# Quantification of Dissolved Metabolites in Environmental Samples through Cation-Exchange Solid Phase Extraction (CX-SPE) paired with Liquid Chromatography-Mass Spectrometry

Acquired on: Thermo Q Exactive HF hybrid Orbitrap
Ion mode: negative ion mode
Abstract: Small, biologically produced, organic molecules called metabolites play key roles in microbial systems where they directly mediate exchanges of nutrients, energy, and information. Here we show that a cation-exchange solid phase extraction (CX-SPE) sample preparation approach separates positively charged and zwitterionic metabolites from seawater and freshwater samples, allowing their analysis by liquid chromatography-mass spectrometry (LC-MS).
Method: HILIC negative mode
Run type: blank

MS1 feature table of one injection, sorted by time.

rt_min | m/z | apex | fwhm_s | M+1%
0.47 | 147.019 | 5.0e4 | 24 | -
0.47 | 326.189 | 4.2e4 | 38 | -
0.48 | 87.044 | 3.3e5 | 35 | -
0.48 | 156.996 | 1.6e5 | 4 | -
0.48 | 109.051 | 9.0e4 | 10 | -
0.48 | 110.939 | 6.2e4 | 41 | -
0.48 | 143.071 | 5.6e4 | 29 | -
0.48 | 339.905 | 5.5e4 | 53 | -
0.48 | 61.009 | 4.3e4 | 11 | -
0.52 | 200.058 | 5.6e4 | 12 | -
0.53 | 61.001 | 2.5e5 | 12 | -
0.53 | 172.070 | 5.9e4 | 12 | -
0.58 | 176.094 | 6.2e4 | 13 | -
0.58 | 227.799 | 4.4e4 | 5 | -
0.59 | 123.067 | 2.7e5 | 5 | -
0.59 | 252.101 | 4.9e4 | 20 | -
0.61 | 119.034 | 5.7e4 | 31 | -
0.63 | 355.099 | 1.4e5 | 74 | -
0.63 | 213.090 | 1.2e5 | 9 | -
0.63 | 312.012 | 9.5e4 | 66 | -
0.63 | 184.109 | 8.7e4 | 82 | -
0.63 | 129.091 | 8.4e4 | 72 | -
0.63 | 144.975 | 7.7e4 | 32 | -
0.63 | 192.089 | 6.0e4 | 11 | -
0.63 | 136.991 | 5.1e4 | 9 | -
0.64 | 96.976 | 3.4e5 | 27 | -
0.64 | 173.957 | 4.3e4 | 14 | -
0.64 | 261.114 | 4.2e4 | 25 | -
0.66 | 167.053 | 1.5e5 | 9 | -
0.70 | 61.017 | 1.2e5 | 9 | -
0.72 | 122.035 | 1.8e5 | 6 | -
0.74 | 61.036 | 5.8e4 | 37 | -
0.75 | 238.128 | 7.1e4 | 74 | -
0.75 | 127.076 | 4.1e4 | 74 | -
0.78 | 229.063 | 8.6e4 | 70 | -
0.78 | 125.899 | 4.7e4 | 17 | -
0.80 | 122.035 | 3.0e5 | 9 | -
0.80 | 100.039 | 2.9e5 | 95 | -
0.80 | 201.089 | 6.6e4 | 36 | -
0.80 | 94.004 | 5.1e4 | 11 | -
